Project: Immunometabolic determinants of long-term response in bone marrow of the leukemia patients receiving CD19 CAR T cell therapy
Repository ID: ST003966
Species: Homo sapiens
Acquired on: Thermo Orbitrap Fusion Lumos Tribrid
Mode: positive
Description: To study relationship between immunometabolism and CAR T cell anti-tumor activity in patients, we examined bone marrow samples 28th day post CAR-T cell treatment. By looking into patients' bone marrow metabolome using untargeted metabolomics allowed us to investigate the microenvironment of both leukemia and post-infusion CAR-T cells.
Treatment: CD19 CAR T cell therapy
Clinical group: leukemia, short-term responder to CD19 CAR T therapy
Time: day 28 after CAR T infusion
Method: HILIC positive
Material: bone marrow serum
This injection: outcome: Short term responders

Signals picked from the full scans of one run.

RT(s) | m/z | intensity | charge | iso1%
83 | 124.0869 | 1.7e6 | - | -
83 | 501.3935 | 8.0e5 | - | -
83 | 463.3418 | 7.7e5 | - | -
83 | 149.0709 | 6.7e5 | - | -
83 | 295.2268 | 5.9e5 | - | -
83 | 429.3365 | 5.8e5 | - | -
83 | 123.0804 | 4.6e5 | - | -
83 | 479.3367 | 4.4e5 | - | -
83 | 445.3309 | 4.0e5 | - | -
83 | 234.0235 | 3.5e5 | - | -
83 | 503.4091 | 1.5e6 | 1 | 49
83 | 266.1387 | 1.3e6 | 1 | 27
83 | 391.3570 | 1.3e6 | 1 | 38
83 | 517.3878 | 6.6e5 | - | -
83 | 532.3684 | 6.0e5 | - | -
83 | 537.4144 | 6.0e5 | - | -
83 | 535.3988 | 5.4e5 | - | -
83 | 549.4515 | 5.4e5 | - | -
83 | 475.3778 | 5.0e5 | - | -
83 | 437.3262 | 4.8e5 | - | -
83 | 161.1325 | 4.8e5 | - | -
83 | 249.1600 | 4.6e5 | - | -
83 | 395.2062 | 3.2e5 | - | -
83 | 137.0961 | 2.7e5 | - | -
84 | 430.3010 | 1.9e6 | - | -
84 | 539.4303 | 1.5e6 | 1 | 38
84 | 519.4040 | 1.4e6 | 1 | 35
84 | 294.1338 | 1.3e6 | - | -
84 | 379.2842 | 1.3e6 | - | -
84 | 253.1046 | 5.9e5 | - | -
84 | 350.1581 | 4.9e5 | - | -
84 | 112.0757 | 4.7e5 | - | -
84 | 561.4124 | 4.6e5 | - | -
84 | 261.1600 | 4.1e5 | - | -
84 | 97.0648 | 4.0e5 | - | -
84 | 135.1168 | 3.7e5 | - | -
84 | 405.3364 | 3.7e5 | - | -
84 | 119.0855 | 3.7e5 | - | -
84 | 147.0804 | 3.5e5 | - | -
84 | 182.0812 | 3.5e5 | - | -
